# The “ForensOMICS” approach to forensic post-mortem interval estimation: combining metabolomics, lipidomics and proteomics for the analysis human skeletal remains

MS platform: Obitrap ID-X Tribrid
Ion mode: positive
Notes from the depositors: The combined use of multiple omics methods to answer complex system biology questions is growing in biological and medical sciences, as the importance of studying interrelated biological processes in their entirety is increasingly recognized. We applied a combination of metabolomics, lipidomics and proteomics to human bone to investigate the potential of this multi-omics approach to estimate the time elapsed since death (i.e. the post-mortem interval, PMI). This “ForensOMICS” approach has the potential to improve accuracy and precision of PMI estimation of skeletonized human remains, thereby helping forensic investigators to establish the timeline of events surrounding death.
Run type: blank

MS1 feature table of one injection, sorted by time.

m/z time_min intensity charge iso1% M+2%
436.400 8.09 3.2e5 - - -
642.479 8.09 2.9e5 1 63 -
511.440 8.09 2.8e5 - - -
727.527 8.09 2.5e5 - - -
967.664 8.09 2.5e5 - - -
673.999 8.09 2.4e5 - - -
740.038 8.09 2.2e5 - - -
1214.882 8.09 2.1e5 - - -
558.448 8.09 2.0e5 - - -
730.496 8.09 1.8e5 - - -
989.678 8.09 1.8e5 - - -
903.129 8.10 1.8e5 - - -
422.349 8.10 4.2e5 - - -
646.970 8.10 3.8e5 - - -
392.338 8.10 3.1e5 - - -
909.622 8.10 2.2e5 - - -
848.631 8.11 1.8e5 - - -
658.475 8.12 5.1e5 - - -
739.537 8.12 2.2e5 - - -
690.527 8.12 2.0e5 - - -
534.387 8.12 3.9e5 - - -
550.921 8.12 2.1e5 - - -
534.721 8.12 1.7e5 - - -
531.387 8.13 1.7e5 - - -
539.384 8.14 5.1e5 - - -
513.843 8.14 2.5e5 - - -
931.634 8.15 2.9e5 - - -
448.840 8.15 2.2e5 - - -
728.229 8.15 4.3e5 1 64 -
510.366 8.15 2.2e5 - - -
673.998 8.15 2.1e5 - - -
1173.336 8.15 2.0e5 - - -
410.789 8.15 2.0e5 - - -
427.815 8.15 1.9e5 - - -
583.745 8.16 2.5e5 - - -
642.112 8.16 2.4e5 - - -
441.330 8.16 1.9e5 - - -
730.228 8.16 2.1e5 - - -
771.553 8.16 1.7e5 - - -
729.591 8.18 3.0e5 - - -
596.510 8.18 2.6e5 - - -
908.651 8.18 1.9e5 - - -
656.787 8.18 1.9e5 - - -
805.572 8.18 1.9e5 - - -
994.751 8.18 1.9e5 - - -
531.387 8.18 1.9e5 - - -
671.464 8.18 1.8e5 - - -
513.843 8.19 3.2e5 - - -
585.477 8.19 3.5e5 - - -
410.788 8.19 2.4e5 - - -
784.064 8.19 2.0e5 - - -
525.043 8.20 2.0e5 - - -
427.815 8.20 1.7e5 - - -
504.368 8.22 2.1e5 - - -
607.764 8.23 4.6e5 - - -
651.790 8.23 3.2e5 - - -
779.049 8.23 3.0e5 - - -
646.500 8.23 2.4e5 - - -
789.613 8.23 2.2e5 - - -
683.500 8.23 2.0e5 - - -
656.788 8.23 2.0e5 - - -
395.357 8.24 3.8e5 - - -
637.114 8.24 3.0e5 - - -
945.651 8.24 2.9e5 - - -
685.565 8.24 2.2e5 - - -
614.409 8.24 2.0e5 - - -
498.400 8.24 1.7e5 - - -
519.712 8.24 3.4e5 - - -
510.366 8.24 2.6e5 - - -
924.641 8.24 2.4e5 - - -
504.702 8.24 2.3e5 - - -
506.393 8.25 2.7e5 - - -
564.072 8.25 1.9e5 - - -
696.012 8.25 1.7e5 - - -
612.761 8.25 4.5e5 - - -
695.481 8.25 1.8e5 - - -
665.420 8.25 1.7e5 - - -
668.983 8.26 4.0e5 - - -
727.527 8.27 2.3e5 - - -
563.738 8.28 5.2e5 - - -
922.666 8.28 3.1e5 - - -
740.038 8.28 2.3e5 - - -
793.565 8.28 1.9e5 - - -
728.497 8.28 1.9e5 - - -
651.986 8.28 1.8e5 - - -
806.078 8.28 1.8e5 - - -
1214.882 8.28 1.7e5 - - -
1212.875 8.28 4.8e5 - - -
497.425 8.28 3.7e5 - - -
627.102 8.28 3.3e5 - - -
673.529 8.28 2.7e5 - - -
1170.855 8.28 2.2e5 - - -
718.528 8.28 1.9e5 - - -
542.425 8.28 1.7e5 - - -
555.466 8.28 1.7e5 - - -
598.086 8.29 4.5e5 - - -
378.331 8.29 1.7e5 - - -
572.934 8.30 2.5e5 - - -
484.382 8.30 2.4e5 - - -
583.744 8.30 2.3e5 - - -
441.330 8.30 2.3e5 - - -
668.263 8.30 1.9e5 - - -
680.807 8.30 2.7e5 - - -
687.202 8.32 3.1e5 - - -
651.484 8.33 2.5e5 - - -
739.537 8.33 1.8e5 2 86 -
480.390 8.33 3.8e5 - - -
695.511 8.33 2.8e5 - - -
514.422 8.33 1.9e5 - - -
845.088 8.33 1.7e5 - - -
666.131 8.34 3.0e5 - - -
666.467 8.35 3.9e5 - - -
608.099 8.35 2.8e5 - - -
661.487 8.35 2.5e5 - - -
463.344 8.35 2.4e5 - - -
771.553 8.35 1.9e5 - - -
583.745 8.37 3.2e5 - - -
392.374 8.37 2.8e5 - - -
461.364 8.37 2.6e5 2 40 -
564.072 8.37 2.2e5 - - -
534.722 8.37 2.2e5 - - -
932.136 8.37 2.2e5 - - -
580.931 8.37 2.0e5 - - -
379.362 8.37 2.2e5 - - -
967.665 8.37 2.2e5 - - -
492.455 8.37 2.2e5 - - -
903.130 8.37 1.9e5 - - -
849.598 8.38 1.9e5 - - -
636.780 8.38 4.8e5 - - -
946.153 8.39 3.8e5 - - -
622.774 8.39 2.1e5 - - -
651.121 8.39 5.2e5 - - -
702.500 8.39 4.5e5 - - -
509.699 8.39 4.2e5 - - -
554.393 8.39 4.1e5 - - -
877.665 8.39 3.7e5 - - -
835.619 8.39 3.7e5 - - -
511.440 8.39 3.6e5 - - -
888.111 8.39 3.4e5 - - -
735.023 8.39 3.4e5 - - -
665.797 8.39 3.4e5 - - -
902.628 8.39 3.1e5 - - -
528.438 8.39 2.8e5 - - -
1141.821 8.39 2.7e5 - - -
467.414 8.39 2.7e5 - - -
1126.829 8.39 2.4e5 - - -
966.694 8.39 2.3e5 - - -
651.484 8.39 2.2e5 - - -
1170.856 8.39 2.2e5 - - -
602.474 8.39 2.1e5 - - -
967.664 8.39 2.0e5 - - -
1185.848 8.39 2.0e5 - - -
730.532 8.39 1.9e5 - - -
485.356 8.39 1.8e5 - - -
504.702 8.39 1.8e5 - - -
695.148 8.39 1.7e5 3 109 -
760.541 8.40 4.0e5 - - -
656.531 8.40 3.0e5 - - -
514.392 8.40 2.1e5 - - -
718.025 8.40 2.0e5 - - -
612.427 8.40 4.2e5 - - -
656.454 8.40 3.7e5 - - -
909.622 8.40 2.5e5 - - -
630.476 8.40 2.3e5 - - -
683.500 8.40 2.0e5 - - -
410.788 8.42 2.4e5 - - -
597.751 8.43 3.9e5 - - -
578.747 8.43 2.2e5 - - -
608.097 8.43 1.9e5 - - -
378.322 8.43 1.8e5 - - -
514.878 8.43 1.8e5 - - -
616.959 8.44 5.4e5 - - -
622.440 8.44 4.8e5 - - -
651.456 8.44 4.4e5 - - -
804.605 8.44 3.8e5 - - -
837.090 8.44 3.5e5 - - -
823.075 8.44 2.8e5 - - -
673.999 8.44 2.8e5 - - -
695.511 8.44 2.7e5 - - -
805.572 8.44 2.4e5 - - -
762.051 8.44 2.2e5 - - -
783.563 8.44 2.2e5 - - -
1082.804 8.44 2.1e5 - - -
728.497 8.44 2.0e5 - - -
712.289 8.44 1.8e5 - - -
950.725 8.44 1.7e5 - - -
736.543 8.44 1.7e5 - - -
707.492 8.45 2.1e5 - - -
690.527 8.45 1.7e5 - - -
881.116 8.46 1.7e5 - - -
705.514 8.48 2.0e5 - - -
1012.287 8.48 3.5e5 1 63 -
1096.792 8.48 3.4e5 - - -
593.088 8.48 5.0e5 - - -
598.489 8.48 4.2e5 1 32 -
1010.286 8.48 3.9e5 - - -
665.796 8.48 3.5e5 - - -
686.505 8.48 2.5e5 - - -
629.972 8.48 2.4e5 - - -
654.651 8.49 2.0e5 - - -
583.410 8.52 4.5e5 - - -
968.668 8.52 1.7e5 - - -
880.615 8.52 4.8e5 - - -
628.551 8.52 3.1e5 - - -
680.807 8.52 3.1e5 - - -
514.377 8.52 2.5e5 - - -
1038.777 8.52 1.9e5 - - -
985.256 8.52 4.9e5 1 64 -
578.414 8.52 4.4e5 - - -
965.717 8.52 3.0e5 - - -
492.866 8.52 2.2e5 - - -
613.095 8.52 1.9e5 - - -
598.086 8.53 3.5e5 - - -
909.622 8.53 2.0e5 - - -
619.439 8.53 1.9e5 - - -
1011.288 8.54 3.3e5 - - -
536.404 8.54 2.9e5 - - -
989.677 8.54 1.8e5 - - -
673.999 8.54 1.7e5 - - -
946.655 8.55 2.2e5 - - -
583.076 8.55 4.1e5 - - -
887.609 8.55 3.7e5 - - -
514.392 8.55 2.0e5 - - -
1082.804 8.55 2.2e5 - - -
586.450 8.55 2.0e5 - - -
752.516 8.55 1.7e5 - - -
1228.872 8.56 3.0e5 1 64 -
624.957 8.56 2.8e5 - - -
550.921 8.56 2.6e5 - - -
931.635 8.56 2.3e5 - - -
578.748 8.56 2.1e5 - - -
683.500 8.56 2.1e5 - - -
542.425 8.56 1.9e5 - - -
695.481 8.56 1.8e5 - - -
616.960 8.56 4.0e5 2 51 -
990.179 8.56 2.3e5 - - -
608.098 8.56 2.2e5 - - -
504.702 8.57 1.8e5 - - -
621.394 8.58 1.8e5 - - -
656.788 8.58 2.5e5 - - -
888.612 8.59 1.8e5 - - -
612.761 8.60 3.0e5 - - -
922.290 8.61 4.1e5 - - -
924.289 8.61 2.9e5 1 73 -
1227.340 8.61 2.0e5 - - -
525.043 8.62 2.4e5 - - -
448.840 8.62 2.3e5 - - -
923.290 8.62 2.9e5 - - -
492.364 8.63 3.4e5 - - -
968.666 8.63 2.1e5 - - -
514.393 8.63 2.0e5 - - -
771.553 8.63 1.9e5 - - -
477.359 8.63 1.8e5 - - -
651.985 8.63 1.7e5 - - -
888.613 8.64 1.8e5 - - -
906.699 8.64 1.8e5 - - -
598.489 8.66 3.6e5 1 39 -
746.526 8.66 2.3e5 - - -
745.587 8.66 2.3e5 - - -
762.553 8.66 1.8e5 - - -
994.752 8.66 1.7e5 - - -
576.535 8.66 1.7e5 - - -
622.440 8.66 3.8e5 - - -
504.368 8.66 2.8e5 - - -
582.593 8.66 2.1e5 - - -
1126.830 8.66 1.7e5 - - -
661.488 8.67 1.8e5 - - -
607.458 8.67 1.8e5 - - -
487.361 8.67 2.4e5 - - -
514.878 8.70 1.7e5 - - -
779.048 8.71 2.8e5 - - -
739.536 8.71 2.2e5 - - -
881.116 8.71 2.2e5 - - -
761.582 8.71 1.8e5 - - -
507.369 8.71 1.7e5 - - -
786.307 8.71 2.2e5 - - -
651.986 8.72 1.7e5 - - -
463.343 8.74 2.6e5 - - -
391.343 8.76 2.2e5 - - -
580.931 8.77 2.1e5 - - -
651.484 8.77 1.8e5 - - -
803.249 8.78 2.3e5 1 77 44
504.702 8.78 2.4e5 - - -
967.663 8.79 2.0e5 - - -
608.099 8.79 1.8e5 - - -
802.248 8.80 3.3e5 - - -
757.036 8.80 3.2e5 - - -
724.491 8.80 2.8e5 - - -
749.540 8.80 2.6e5 - - -
681.141 8.80 2.1e5 - - -
801.062 8.81 1.9e5 - - -
666.467 8.83 3.2e5 - - -
610.625 8.83 2.0e5 - - -
661.488 8.83 1.8e5 - - -
656.788 8.83 1.7e5 - - -
695.481 8.84 1.8e5 - - -
613.096 8.84 1.8e5 - - -
531.387 8.85 2.3e5 - - -
730.532 8.85 2.1e5 - - -
607.458 8.85 2.0e5 - - -
695.511 8.85 2.0e5 2 83 -
608.098 8.85 1.9e5 - - -
537.536 8.85 1.9e5 - - -
564.072 8.86 2.1e5 - - -
673.998 8.86 1.7e5 - - -
1069.366 8.87 3.6e5 - - -
909.622 8.87 2.0e5 - - -
695.148 8.87 1.9e5 - - -
881.117 8.87 1.8e5 - - -
903.129 8.88 1.9e5 - - -
801.062 8.88 1.8e5 - - -
1068.366 8.89 3.7e5 - - -
1070.366 8.89 2.9e5 1 61 36
908.651 8.89 2.1e5 - - -
641.778 8.89 2.1e5 - - -
709.446 8.89 1.9e5 - - -
646.500 8.89 1.8e5 - - -
587.424 8.89 1.7e5 - - -
619.440 8.89 1.8e5 - - -
555.466 8.89 1.7e5 - - -
448.840 8.90 2.4e5 - - -
989.677 8.92 1.8e5 - - -
575.413 8.93 2.2e5 - - -
705.514 8.93 2.0e5 - - -
519.377 8.93 4.6e5 - - -
394.317 8.93 2.9e5 - - -
409.373 8.93 2.6e5 - - -
539.719 8.93 2.6e5 - - -
627.437 8.93 2.5e5 - - -
531.387 8.93 2.4e5 - - -
1053.769 8.93 2.3e5 - - -
576.535 8.93 2.0e5 - - -
1038.777 8.93 2.0e5 - - -
683.500 8.93 1.9e5 - - -
742.281 8.93 1.8e5 1 66 -
990.180 8.93 1.7e5 - - -
651.986 8.93 1.7e5 - - -
525.044 8.95 2.5e5 - - -
454.375 8.95 2.0e5 - - -
504.368 8.95 1.9e5 - - -
994.751 8.95 1.9e5 - - -
510.366 8.96 2.3e5 - - -
1085.307 8.96 3.5e5 1 77 58
484.412 8.96 2.5e5 - - -
583.745 8.96 2.0e5 - - -
608.098 8.96 1.8e5 - - -
709.446 8.96 1.7e5 - - -
1059.275 8.97 4.6e5 - - -
1084.306 8.97 3.4e5 - - -
1060.274 8.98 3.8e5 1 34 -
641.778 8.98 2.3e5 - - -
531.387 9.00 2.1e5 - - -
619.440 9.00 2.0e5 - - -
572.934 9.00 2.9e5 - - -
510.034 9.00 2.5e5 - - -
680.806 9.00 2.5e5 - - -
465.378 9.01 3.7e5 - - -
607.458 9.02 1.9e5 - - -
651.986 9.02 1.8e5 - - -
447.348 9.02 1.7e5 - - -
441.330 9.05 2.0e5 - - -
564.072 9.05 1.9e5 - - -
613.095 9.05 1.9e5 - - -
910.124 9.06 2.3e5 - - -
525.043 9.06 2.2e5 - - -
536.404 9.07 3.4e5 - - -
968.166 9.07 2.3e5 - - -
681.141 9.07 2.1e5 - - -
998.308 9.07 1.7e5 - - -
578.748 9.07 1.8e5 - - -
997.310 9.09 2.3e5 - - -
996.309 9.10 1.9e5 - - -
576.535 9.12 4.2e5 - - -
695.148 9.12 2.0e5 - - -
749.539 9.12 1.9e5 - - -
674.501 9.14 2.1e5 - - -
577.538 9.14 1.7e5 - - -
646.501 9.14 1.9e5 - - -
504.367 9.15 1.8e5 - - -
564.072 9.15 2.2e5 - - -
575.413 9.15 2.0e5 - - -
967.664 9.15 1.7e5 - - -
698.255 9.16 2.0e5 - - -
461.364 9.16 1.8e5 - - -
771.552 9.17 2.2e5 - - -
534.053 9.19 5.5e5 - - -
519.712 9.19 3.2e5 - - -
945.651 9.19 2.9e5 - - -
748.569 9.19 1.8e5 - - -
602.944 9.19 1.9e5 - - -
661.488 9.19 1.8e5 - - -
510.033 9.20 2.6e5 - - -
514.878 9.20 1.8e5 - - -
651.790 9.20 2.8e5 - - -
583.744 9.21 2.0e5 - - -
695.481 9.21 1.7e5 - - -
569.069 9.24 2.5e5 - - -
887.609 9.24 2.9e5 - - -
498.400 9.24 1.9e5 - - -
578.747 9.24 1.9e5 - - -
